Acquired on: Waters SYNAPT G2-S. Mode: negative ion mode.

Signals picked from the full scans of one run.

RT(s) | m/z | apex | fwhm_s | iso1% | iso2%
193 | 418.166 | 2.2e2 | 8 | - | -
194 | 240.124 | 3.6e3 | 4 | 10 | -
194 | 347.172 | 3.4e3 | 5 | 22 | -
194 | 385.151 | 1.6e3 | 3 | 22 | -
194 | 461.073 | 1.5e3 | 5 | - | -
194 | 287.187 | 4.6e2 | 8 | - | -
194 | 310.129 | 4.2e2 | 9 | - | -
194 | 285.134 | 4.2e2 | 13 | - | -
194 | 419.155 | 2.6e2 | 14 | - | -
194 | 376.143 | 2.5e2 | 19 | - | -
195 | 435.224 | 1.8e3 | 6 | - | -
195 | 245.093 | 1.0e3 | 4 | - | -
195 | 213.076 | 9.5e2 | 4 | - | -
195 | 193.035 | 9.4e2 | 6 | - | -
195 | 333.156 | 8.8e2 | 4 | - | -
195 | 463.090 | 4.1e2 | 6 | - | -
195 | 529.066 | 3.4e2 | 22 | - | -
195 | 284.151 | 3.0e2 | 12 | - | -
195 | 167.071 | 2.9e2 | 7 | - | -
195 | 338.043 | 2.4e2 | 24 | - | -
195 | 311.149 | 2.3e2 | 7 | - | -
195 | 195.065 | 2.0e2 | 12 | - | -
196 | 371.095 | 3.7e2 | 6 | - | -
196 | 405.176 | 3.6e2 | 17 | - | -
196 | 285.170 | 3.6e2 | 6 | - | -
196 | 230.013 | 3.0e2 | 23 | - | -
196 | 297.133 | 2.8e2 | 7 | - | -
197 | 258.134 | 2.6e3 | 6 | - | -
197 | 267.030 | 2.2e3 | 6 | - | -
197 | 238.072 | 1.5e3 | 4 | - | -
197 | 403.161 | 9.3e2 | 13 | - | -
197 | 346.134 | 8.1e2 | 8 | - | -
197 | 453.176 | 6.2e2 | 8 | - | -
197 | 399.130 | 5.7e2 | 7 | - | -
197 | 413.182 | 4.0e2 | 3 | - | -
197 | 280.118 | 3.7e2 | 5 | - | -
197 | 493.134 | 2.4e2 | 9 | - | -
198 | 359.135 | 2.7e3 | 5 | 16 | -
198 | 418.208 | 2.1e3 | 4 | - | -
198 | 467.060 | 1.4e3 | 6 | 30 | -
198 | 407.191 | 1.0e3 | 5 | - | -
198 | 342.099 | 4.5e2 | 12 | - | -
198 | 194.082 | 4.3e2 | 8 | - | -
198 | 447.224 | 3.7e2 | 11 | - | -
198 | 154.014 | 3.3e2 | 16 | - | -
198 | 130.966 | 3.1e2 | 5 | - | -
198 | 404.195 | 3.0e2 | 6 | - | -
198 | 429.176 | 2.8e2 | 6 | - | -
198 | 402.995 | 2.5e2 | 19 | - | -
198 | 274.006 | 2.2e2 | 9 | - | -
198 | 286.002 | 2.2e2 | 7 | - | -
198 | 372.150 | 2.0e2 | 18 | - | -
200 | 419.098 | 3.7e3 | 4 | - | -
200 | 224.092 | 1.9e3 | 4 | - | -
200 | 269.045 | 1.8e3 | 7 | 22 | -
200 | 508.222 | 1.6e3 | 7 | 31 | -
200 | 267.123 | 6.6e2 | 8 | - | -
200 | 429.213 | 6.2e2 | 9 | - | -
200 | 425.181 | 6.0e2 | 6 | - | -
200 | 373.151 | 5.3e2 | 15 | - | -
200 | 595.133 | 5.3e2 | 13 | - | -
200 | 545.163 | 4.6e2 | 8 | - | -
200 | 313.165 | 3.4e2 | 6 | - | -
200 | 420.177 | 3.4e2 | 6 | - | -
200 | 543.044 | 2.6e2 | 5 | - | -
200 | 379.176 | 2.2e2 | 9 | - | -
201 | 320.117 | 3.3e3 | 14 | 19 | -
201 | 248.092 | 2.1e3 | 5 | - | -
201 | 201.113 | 1.8e3 | 6 | - | -
201 | 383.132 | 1.8e3 | 7 | - | -
201 | 499.158 | 9.3e2 | 9 | - | -
201 | 392.111 | 7.8e2 | 5 | - | -
201 | 287.150 | 7.7e2 | 5 | - | -
201 | 231.123 | 7.3e2 | 3 | - | -
201 | 246.008 | 2.1e2 | 7 | - | -
201 | 463.123 | 2.1e2 | 8 | - | -
202 | 461.108 | 3.3e3 | 4 | 26 | -
202 | 505.171 | 1.1e3 | 4 | - | -
202 | 497.124 | 6.9e2 | 4 | - | -
202 | 690.172 | 5.0e2 | 4 | - | -
202 | 275.023 | 4.0e2 | 35 | - | -
202 | 183.102 | 3.2e2 | 9 | - | -
202 | 326.034 | 2.7e2 | 5 | - | -
202 | 346.159 | 2.5e2 | 8 | - | -
202 | 262.009 | 2.3e2 | 9 | - | -
203 | 123.045 | 3.4e3 | 21 | 9 | -
203 | 274.069 | 1.6e3 | 6 | - | -
203 | 115.003 | 1.0e3 | 3 | - | -
203 | 331.140 | 1.0e3 | 5 | - | -
203 | 310.075 | 6.9e2 | 4 | - | -
203 | 336.040 | 6.5e2 | 5 | - | -
203 | 330.154 | 5.4e2 | 4 | - | -
203 | 563.177 | 5.3e2 | 3 | - | -
203 | 488.093 | 4.8e2 | 3 | - | -
203 | 215.090 | 2.7e2 | 7 | - | -
203 | 282.098 | 2.5e2 | 13 | - | -
203 | 153.091 | 2.4e2 | 8 | - | -
204 | 435.224 | 1.6e3 | 5 | - | -
204 | 441.177 | 6.3e2 | 10 | - | -
204 | 301.166 | 6.0e2 | 16 | - | -
204 | 137.096 | 5.8e2 | 5 | - | -
204 | 435.128 | 4.3e2 | 9 | - | -
204 | 301.057 | 2.7e2 | 37 | - | -
204 | 463.162 | 2.4e2 | 9 | - | -
204 | 482.108 | 2.4e2 | 6 | - | -
205 | 185.081 | 1.8e3 | 4 | - | -
205 | 459.093 | 1.3e3 | 4 | - | -
205 | 418.212 | 9.4e2 | 4 | - | -
205 | 308.154 | 5.5e2 | 16 | - | -
205 | 277.003 | 3.2e2 | 12 | - | -
205 | 427.107 | 3.2e2 | 19 | - | -
205 | 322.160 | 2.7e2 | 5 | - | -
206 | 247.155 | 3.8e3 | 4 | - | -
206 | 282.134 | 1.0e3 | 4 | - | -
206 | 245.139 | 6.8e2 | 14 | - | -
206 | 317.197 | 4.4e2 | 10 | - | -
206 | 315.143 | 4.3e2 | 8 | - | -
207 | 377.145 | 2.8e3 | 4 | - | -
207 | 186.113 | 1.9e3 | 5 | - | -
207 | 265.144 | 1.8e3 | 4 | - | -
207 | 389.181 | 7.9e2 | 7 | - | -
207 | 399.125 | 7.1e2 | 4 | - | -
207 | 334.129 | 4.8e2 | 5 | - | -
207 | 547.148 | 3.9e2 | 6 | - | -
207 | 150.092 | 3.5e2 | 4 | - | -
207 | 327.109 | 3.4e2 | 6 | - | -
207 | 177.056 | 2.8e2 | 24 | - | -
207 | 463.085 | 2.0e2 | 13 | - | -
208 | 713.350 | 2.5e3 | 5 | - | -
208 | 489.103 | 2.3e3 | 5 | - | -
208 | 407.098 | 1.7e3 | 5 | - | -
208 | 319.140 | 9.0e2 | 6 | - | -
208 | 200.093 | 6.8e2 | 5 | - | -
208 | 388.181 | 5.2e2 | 8 | - | -
208 | 297.171 | 3.4e2 | 11 | - | -
208 | 507.152 | 3.3e2 | 9 | - | -
208 | 130.087 | 3.0e2 | 9 | - | -
208 | 383.097 | 2.4e2 | 5 | - | -
208 | 613.195 | 2.3e2 | 5 | - | -
208 | 533.058 | 2.3e2 | 7 | - | -
208 | 429.177 | 2.1e2 | 12 | - | -
208 | 585.153 | 2.0e2 | 6 | - | -
209 | 256.155 | 3.2e3 | 5 | - | -
209 | 751.376 | 2.7e3 | 5 | - | -
209 | 647.233 | 2.0e3 | 7 | 30 | -
209 | 207.064 | 1.4e3 | 5 | - | -
209 | 813.283 | 1.2e3 | 5 | - | -
209 | 487.128 | 8.8e2 | 7 | - | -
209 | 799.400 | 8.7e2 | 4 | - | -
209 | 517.161 | 8.2e2 | 7 | 32 | -
209 | 487.065 | 6.5e2 | 5 | - | -
209 | 573.230 | 5.1e2 | 8 | - | -
209 | 369.191 | 5.1e2 | 4 | - | -
209 | 254.139 | 4.5e2 | 5 | - | -
209 | 327.183 | 3.0e2 | 6 | - | -
209 | 285.008 | 2.4e2 | 9 | - | -
211 | 433.115 | 1.9e3 | 5 | - | -
211 | 491.120 | 1.1e3 | 5 | - | -
211 | 243.123 | 7.9e2 | 5 | - | -
211 | 261.134 | 7.7e2 | 6 | - | -
211 | 835.310 | 5.1e2 | 4 | - | -
211 | 333.191 | 5.0e2 | 7 | - | -
211 | 431.154 | 4.5e2 | 7 | - | -
211 | 333.155 | 3.6e2 | 8 | - | -
211 | 833.291 | 2.9e2 | 8 | - | -
211 | 139.112 | 2.4e2 | 8 | - | -
211 | 244.001 | 2.3e2 | 28 | - | -
211 | 244.155 | 2.1e2 | 5 | - | -
212 | 240.124 | 1.6e3 | 5 | 9 | -
212 | 467.061 | 1.0e3 | 8 | - | -
212 | 231.124 | 9.2e2 | 6 | - | -
212 | 269.046 | 8.8e2 | 5 | - | -
212 | 353.034 | 7.5e2 | 13 | - | -
212 | 316.131 | 7.0e2 | 3 | - | -
212 | 217.145 | 6.6e2 | 6 | - | -
212 | 171.102 | 5.5e2 | 9 | - | -
212 | 419.192 | 4.9e2 | 7 | - | -
212 | 381.161 | 3.7e2 | 8 | - | -
212 | 130.966 | 3.6e2 | 9 | - | -
213 | 321.156 | 2.4e3 | 7 | - | -
213 | 271.062 | 1.8e3 | 5 | - | -
213 | 371.082 | 1.8e3 | 4 | - | -
213 | 345.156 | 1.2e3 | 7 | - | -
213 | 485.052 | 1.1e3 | 5 | - | -
213 | 418.213 | 7.6e2 | 10 | - | -
213 | 197.082 | 6.5e2 | 4 | - | -
213 | 401.091 | 4.8e2 | 3 | - | -
213 | 389.144 | 4.4e2 | 10 | - | -
213 | 227.128 | 4.1e2 | 4 | - | -
213 | 258.136 | 3.5e2 | 8 | - | -
213 | 274.011 | 3.0e2 | 13 | - | -
213 | 194.082 | 2.0e2 | 21 | - | -
214 | 417.214 | 1.6e3 | 6 | - | -
214 | 895.198 | 1.5e3 | 3 | 35 | 14
214 | 174.956 | 7.1e2 | 14 | - | -
214 | 309.147 | 6.1e2 | 4 | - | -
214 | 392.184 | 4.1e2 | 10 | - | -
214 | 165.019 | 2.9e2 | 4 | - | -
214 | 547.019 | 2.8e2 | 4 | - | -
215 | 508.224 | 1.9e3 | 8 | 25 | -
215 | 461.110 | 7.2e2 | 5 | - | -
215 | 371.136 | 2.7e2 | 5 | - | -
216 | 371.172 | 1.9e3 | 4 | - | -
216 | 359.135 | 1.8e3 | 4 | - | -
216 | 413.146 | 1.7e3 | 4 | - | -
216 | 380.175 | 1.1e3 | 6 | - | -
216 | 273.171 | 8.8e2 | 4 | - | -
216 | 431.099 | 2.8e2 | 6 | - | -
216 | 285.042 | 2.8e2 | 13 | - | -
216 | 395.028 | 2.4e2 | 22 | - | -
217 | 193.036 | 2.2e3 | 4 | - | -
217 | 399.128 | 1.8e3 | 4 | 21 | -
217 | 271.155 | 1.7e3 | 6 | - | -
217 | 359.172 | 1.1e3 | 3 | - | -
217 | 415.198 | 8.6e2 | 5 | - | -
217 | 177.095 | 7.6e2 | 4 | - | -
217 | 459.223 | 2.8e2 | 7 | - | -
217 | 266.142 | 2.6e2 | 12 | - | -
217 | 445.214 | 2.6e2 | 9 | - | -
217 | 223.096 | 2.6e2 | 12 | - | -
217 | 392.139 | 2.6e2 | 11 | - | -
217 | 343.141 | 2.5e2 | 8 | - | -
218 | 245.093 | 3.8e3 | 4 | - | -
218 | 269.140 | 5.7e2 | 11 | - | -
218 | 283.156 | 4.2e2 | 8 | - | -
218 | 1130.774 | 4.1e2 | 4 | - | -
218 | 461.075 | 3.6e2 | 10 | - | -
218 | 417.168 | 3.5e2 | 8 | - | -
218 | 270.009 | 3.3e2 | 12 | - | -
218 | 413.183 | 2.7e2 | 6 | - | -
218 | 251.129 | 2.6e2 | 16 | - | -
218 | 379.176 | 2.5e2 | 25 | - | -
218 | 477.104 | 2.3e2 | 13 | - | -
218 | 376.144 | 2.2e2 | 10 | - | -
219 | 184.098 | 2.9e3 | 6 | 9 | -
219 | 345.156 | 1.9e3 | 5 | 11 | -
219 | 422.150 | 8.2e2 | 7 | - | -
219 | 252.086 | 5.7e2 | 11 | - | -
219 | 149.061 | 4.1e2 | 5 | - | -
219 | 348.113 | 2.3e2 | 13 | - | -
220 | 656.234 | 2.5e3 | 4 | - | -
220 | 273.077 | 2.3e3 | 5 | - | -
220 | 805.331 | 1.3e3 | 5 | - | -
220 | 471.092 | 6.8e2 | 7 | - | -
220 | 179.034 | 4.0e2 | 16 | - | -
220 | 157.014 | 2.6e2 | 9 | - | -
222 | 485.107 | 3.2e3 | 6 | - | -
222 | 175.097 | 2.5e3 | 5 | - | -
222 | 873.203 | 1.8e3 | 5 | - | -
222 | 241.087 | 1.7e3 | 5 | - | -
222 | 863.208 | 1.4e3 | 4 | - | -
222 | 435.224 | 1.3e3 | 5 | - | -
222 | 103.003 | 4.1e2 | 9 | - | -
222 | 362.164 | 3.6e2 | 21 | - | -
223 | 445.078 | 3.2e3 | 7 | 22 | -
223 | 269.046 | 1.2e3 | 6 | - | -
223 | 267.124 | 5.9e2 | 6 | - | -
223 | 665.280 | 4.8e2 | 5 | - | -
223 | 461.068 | 2.7e2 | 5 | - | -
223 | 400.170 | 2.6e2 | 17 | - | -
223 | 171.066 | 2.5e2 | 14 | - | -
223 | 379.035 | 2.2e2 | 26 | - | -
224 | 273.007 | 2.2e3 | 24 | - | -
224 | 622.196 | 2.0e3 | 4 | 39 | -
224 | 319.140 | 1.3e3 | 4 | - | -
224 | 650.152 | 9.5e2 | 3 | - | -
224 | 871.233 | 9.5e2 | 5 | - | -
224 | 311.149 | 9.3e2 | 4 | - | -
224 | 377.198 | 7.4e2 | 16 | - | -
224 | 331.141 | 6.8e2 | 3 | - | -
224 | 672.134 | 5.0e2 | 4 | - | -
224 | 395.137 | 4.8e2 | 14 | - | -
224 | 445.106 | 4.2e2 | 9 | - | -
224 | 489.105 | 4.1e2 | 4 | - | -
224 | 385.151 | 3.6e2 | 6 | - | -
224 | 266.997 | 2.9e2 | 12 | - | -
224 | 213.964 | 2.6e2 | 7 | - | -
224 | 404.177 | 2.1e2 | 13 | - | -
225 | 409.141 | 2.7e3 | 5 | - | -
225 | 303.991 | 2.3e3 | 5 | 28 | -
225 | 879.217 | 2.0e3 | 5 | 58 | 14
225 | 248.006 | 1.7e3 | 16 | 14 | 16
225 | 462.052 | 1.3e3 | 5 | - | -
225 | 270.007 | 8.0e2 | 8 | - | -
225 | 309.102 | 7.8e2 | 7 | - | -
225 | 191.020 | 6.1e2 | 16 | - | -
225 | 443.194 | 4.9e2 | 10 | - | -
225 | 364.017 | 4.6e2 | 8 | - | -
225 | 324.018 | 3.7e2 | 5 | - | -
225 | 111.008 | 3.2e2 | 21 | - | -
225 | 411.168 | 3.1e2 | 8 | - | -
226 | 258.992 | 1.4e3 | 11 | - | -
226 | 131.050 | 8.0e2 | 4 | - | -
226 | 895.191 | 7.9e2 | 6 | - | -
226 | 594.293 | 7.4e2 | 4 | - | -
226 | 637.142 | 7.1e2 | 30 | - | -
226 | 405.176 | 6.9e2 | 11 | - | -
226 | 171.102 | 6.0e2 | 7 | - | -
226 | 469.076 | 4.8e2 | 5 | - | -
226 | 137.024 | 4.1e2 | 11 | - | -
226 | 248.096 | 3.9e2 | 31 | - | -
226 | 493.169 | 3.9e2 | 5 | - | -
226 | 461.109 | 3.7e2 | 5 | - | -
226 | 226.018 | 3.4e2 | 12 | - | -
226 | 690.123 | 3.3e2 | 4 | - | -
226 | 565.118 | 2.7e2 | 15 | - | -
227 | 379.212 | 3.0e3 | 4 | - | -
227 | 383.171 | 3.0e3 | 4 | - | -
227 | 271.061 | 2.5e3 | 5 | - | -
227 | 547.147 | 2.3e3 | 4 | - | -
227 | 193.035 | 2.1e3 | 4 | - | -
227 | 253.119 | 1.7e3 | 4 | - | -
227 | 254.139 | 1.6e3 | 4 | - | -
227 | 493.095 | 1.1e3 | 5 | - | -
227 | 227.128 | 8.3e2 | 5 | - | -
227 | 271.119 | 7.2e2 | 3 | - | -
227 | 866.211 | 5.3e2 | 6 | - | -
227 | 872.233 | 4.4e2 | 5 | - | -
227 | 205.007 | 3.6e2 | 9 | - | -
227 | 287.186 | 3.5e2 | 5 | - | -
227 | 217.109 | 2.4e2 | 7 | - | -
228 | 887.204 | 1.5e3 | 4 | - | -
228 | 399.164 | 9.1e2 | 9 | - | -
228 | 306.995 | 8.2e2 | 16 | - | -
228 | 369.159 | 6.7e2 | 5 | - | -
228 | 241.107 | 4.6e2 | 13 | - | -
228 | 661.152 | 4.5e2 | 4 | - | -
228 | 227.038 | 3.1e2 | 17 | - | -
228 | 489.140 | 2.0e2 | 7 | - | -
229 | 873.200 | 3.7e3 | 4 | 47 | 18
229 | 807.346 | 1.2e3 | 9 | 65 | -
229 | 537.070 | 6.8e2 | 6 | - | -
229 | 543.042 | 2.7e2 | 9 | - | -
229 | 403.161 | 2.6e2 | 11 | - | -
229 | 157.013 | 2.5e2 | 6 | - | -
230 | 241.087 | 3.2e3 | 6 | - | -
230 | 242.140 | 3.2e3 | 7 | 13 | -
230 | 636.176 | 2.0e3 | 7 | 31 | -
230 | 517.045 | 1.9e3 | 5 | - | -
230 | 549.257 | 1.7e3 | 5 | 38 | -
230 | 501.073 | 1.5e3 | 6 | 32 | -
230 | 243.124 | 1.4e3 | 5 | - | -
230 | 355.118 | 1.1e3 | 6 | - | -
230 | 455.076 | 1.1e3 | 6 | - | -
230 | 399.108 | 1.0e3 | 4 | - | -
230 | 121.029 | 7.8e2 | 9 | - | -
230 | 417.901 | 6.4e2 | 5 | - | -
230 | 119.050 | 5.8e2 | 6 | - | -
230 | 247.010 | 5.4e2 | 9 | - | -
230 | 817.297 | 3.2e2 | 7 | - | -
230 | 182.992 | 2.5e2 | 9 | - | -
230 | 349.154 | 2.2e2 | 17 | - | -
230 | 450.180 | 2.0e2 | 10 | - | -
231 | 851.241 | 3.3e3 | 5 | 49 | -
231 | 658.158 | 1.3e3 | 6 | 35 | -
231 | 269.045 | 1.1e3 | 6 | - | -
231 | 359.172 | 5.4e2 | 7 | - | -
231 | 339.055 | 4.3e2 | 30 | - | -
231 | 381.016 | 2.8e2 | 9 | - | -
231 | 507.089 | 2.6e2 | 5 | - | -
233 | 256.155 | 3.7e3 | 5 | - | -
233 | 447.129 | 2.3e3 | 5 | - | -
233 | 245.139 | 2.3e3 | 8 | 12 | -
233 | 694.250 | 1.7e3 | 4 | - | -
233 | 218.049 | 1.4e3 | 13 | - | -
233 | 801.297 | 1.3e3 | 4 | - | -
233 | 387.203 | 1.1e3 | 5 | - | -
233 | 802.302 | 1.1e3 | 7 | - | -
233 | 187.097 | 6.8e2 | 8 | - | -
233 | 449.145 | 3.7e2 | 7 | - | -
233 | 375.167 | 2.1e2 | 11 | - | -
233 | 638.142 | 2.0e2 | 26 | - | -
234 | 186.113 | 3.1e3 | 5 | - | -
234 | 193.035 | 2.2e3 | 5 | - | -
234 | 401.182 | 2.2e3 | 8 | 15 | -
234 | 322.127 | 1.9e3 | 6 | 17 | -
234 | 287.150 | 8.4e2 | 6 | - | -
234 | 268.119 | 6.8e2 | 7 | - | -
234 | 344.117 | 4.3e2 | 22 | - | -
234 | 359.127 | 3.4e2 | 6 | - | -
234 | 313.165 | 3.3e2 | 24 | - | -
234 | 379.197 | 3.0e2 | 6 | - | -
234 | 374.209 | 2.0e2 | 13 | - | -
235 | 285.182 | 3.2e3 | 4 | 8 | -
235 | 399.166 | 1.1e3 | 11 | - | -
235 | 403.196 | 9.8e2 | 9 | - | -
235 | 201.114 | 3.7e2 | 4 | - | -
235 | 241.145 | 3.4e2 | 5 | - | -
235 | 473.205 | 3.0e2 | 7 | - | -
235 | 289.165 | 2.8e2 | 13 | - | -
235 | 461.105 | 2.5e2 | 5 | - | -
235 | 647.123 | 2.2e2 | 20 | - | -
235 | 313.124 | 2.1e2 | 7 | - | -
235 | 595.135 | 2.0e2 | 8 | - | -
236 | 251.129 | 2.1e3 | 4 | - | -
236 | 336.148 | 1.2e3 | 20 | - | -
236 | 191.074 | 1.1e3 | 4 | - | -
236 | 347.134 | 1.0e3 | 6 | - | -
236 | 469.074 | 6.5e2 | 5 | - | -
236 | 259.063 | 5.9e2 | 5 | - | -
